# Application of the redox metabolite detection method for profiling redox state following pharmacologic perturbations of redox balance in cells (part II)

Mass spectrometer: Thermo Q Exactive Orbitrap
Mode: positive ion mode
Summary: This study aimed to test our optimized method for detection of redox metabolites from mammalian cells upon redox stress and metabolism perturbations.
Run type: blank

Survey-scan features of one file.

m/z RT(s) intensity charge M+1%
445.119 100 5.9e4 - -
372.100 100 5.3e4 - -
297.082 102 1.2e5 - -
74.113 102 1.0e5 - -
684.201 102 7.8e4 1 57
358.294 102 7.1e4 - -
399.346 102 6.2e4 - -
758.219 102 5.1e4 - -
223.063 104 1.3e5 - -
324.216 104 8.4e4 - -
538.162 104 6.5e4 - -
125.084 104 4.8e4 - -
177.148 104 4.7e4 - -
128.082 104 4.6e4 - -
166.975 104 4.6e4 - -
74.096 108 3.9e7 1 0
376.059 108 6.0e4 - -
87.092 108 5.8e4 - -
561.473 108 5.4e4 - -
314.232 111 1.6e5 - -
288.216 111 9.3e4 - -
140.107 111 5.8e4 - -
98.984 111 5.4e4 - -
86.060 111 5.4e4 - -
171.099 111 5.3e4 - -
253.179 111 5.0e4 - -
249.206 111 5.0e4 - -
118.122 113 5.7e4 - -
332.279 113 5.7e4 - -
171.185 113 5.0e4 - -
456.306 113 5.0e4 - -
181.923 113 4.6e4 - -
101.060 113 4.4e4 - -
74.096 115 3.6e7 - -
113.107 115 6.2e5 1 8
300.216 115 5.6e5 - -
255.158 115 2.5e5 - -
328.247 115 1.6e5 - -
272.185 115 1.4e5 - -
153.091 115 5.3e4 - -
251.185 117 1.9e5 - -
192.138 117 1.1e5 - -
172.181 117 8.2e4 - -
434.334 117 6.4e4 - -
285.180 117 6.4e4 - -
169.170 117 5.8e4 - -
230.175 117 4.7e4 - -
150.128 117 4.7e4 - -
309.226 117 4.6e4 - -
400.243 119 6.6e4 - -
290.268 119 5.2e4 - -
149.060 119 4.7e4 - -
361.365 119 4.5e4 - -
199.217 122 5.4e4 - -
738.622 122 5.0e4 - -
212.106 122 5.0e4 - -
152.118 122 4.4e4 - -
74.096 124 3.8e7 - -
244.190 124 2.0e5 - -
211.180 124 1.9e5 - -
237.169 124 7.1e4 - -
343.295 124 6.1e4 - -
520.485 124 5.6e4 - -
252.122 124 5.1e4 - -
142.086 124 5.0e4 - -
400.305 124 4.6e4 - -
130.159 126 2.2e6 - -
117.091 126 5.8e4 - -
149.013 126 5.7e4 - -
140.107 126 5.3e4 - -
388.253 126 4.7e4 - -
214.180 126 4.7e4 - -
193.143 128 2.2e5 - -
74.094 128 2.2e5 - -
238.199 128 9.9e4 - -
344.227 128 7.3e4 - -
194.140 128 5.4e4 - -
141.091 128 4.5e4 - -
156.138 128 4.4e4 - -
74.113 130 9.0e4 - -
446.347 130 6.8e4 - -
283.174 130 6.7e4 - -
230.175 130 6.4e4 - -
137.107 130 5.6e4 - -
546.399 130 4.5e4 - -
124.087 132 6.2e6 - -
300.201 132 1.3e5 - -
261.120 132 9.1e4 - -
125.084 132 7.5e4 - -
342.299 132 5.4e4 - -
111.117 132 4.7e4 - -
198.112 132 4.6e4 - -
306.180 132 4.4e4 - -
284.206 135 1.8e5 - -
256.175 135 1.5e5 - -
226.159 135 6.2e4 - -
296.051 135 5.9e4 - -
300.264 135 5.7e4 - -
170.117 135 5.6e4 - -
228.123 137 7.1e4 - -
